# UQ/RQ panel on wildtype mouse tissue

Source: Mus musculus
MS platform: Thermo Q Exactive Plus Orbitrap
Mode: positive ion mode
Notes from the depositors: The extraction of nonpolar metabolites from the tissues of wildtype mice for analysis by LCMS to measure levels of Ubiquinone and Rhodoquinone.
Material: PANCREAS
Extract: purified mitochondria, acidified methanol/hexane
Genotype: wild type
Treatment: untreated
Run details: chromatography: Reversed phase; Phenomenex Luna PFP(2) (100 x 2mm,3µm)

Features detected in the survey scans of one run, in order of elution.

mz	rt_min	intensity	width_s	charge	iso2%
883.502	0.37	2.9e4	5	-	-
822.474	0.37	2.7e4	5	-	-
901.538	0.37	2.4e4	5	-	-
875.492	0.38	2.6e4	2	-	-
832.584	0.38	2.2e4	1	-	-
846.460	0.39	3.6e4	7	-	-
929.567	0.39	3.3e4	2	-	-
857.527	0.39	2.7e4	8	-	-
939.484	0.39	2.5e4	3	-	-
892.465	0.40	3.7e4	4	-	-
862.537	0.40	4.7e4	8	-	-
853.518	0.40	2.2e4	5	-	-
930.592	0.40	3.1e4	2	-	-
773.599	0.41	3.0e4	1	-	-
908.505	0.41	2.4e4	2	-	-
884.530	0.41	3.7e4	18	-	-
822.452	0.42	3.8e4	2	-	-
820.585	0.42	3.1e4	1	-	-
932.515	0.42	3.5e4	3	-	-
832.243	0.42	4.2e4	7	-	-
830.530	0.42	3.7e4	4	-	-
945.469	0.42	2.2e4	1	-	-
945.481	0.43	2.5e4	2	-	-
882.603	0.43	2.8e4	6	-	-
868.467	0.44	4.2e4	9	-	-
820.595	0.44	4.2e4	1	-	-
908.522	0.44	2.3e4	2	-	-
694.420	0.44	3.0e4	5	-	-
865.571	0.44	2.9e4	3	-	-
824.469	0.44	2.3e4	8	-	-
802.634	0.44	2.6e4	8	-	-
842.547	0.44	3.0e4	2	-	-
704.560	0.44	2.6e4	12	-	-
672.910	0.44	2.3e4	3	-	-
628.882	0.45	2.6e4	4	-	-
900.554	0.45	2.6e4	12	-	-
966.468	0.45	2.2e4	1	-	-
881.611	0.45	7.1e4	18	-	-
928.582	0.45	6.7e4	5	-	-
631.557	0.45	3.1e4	8	-	-
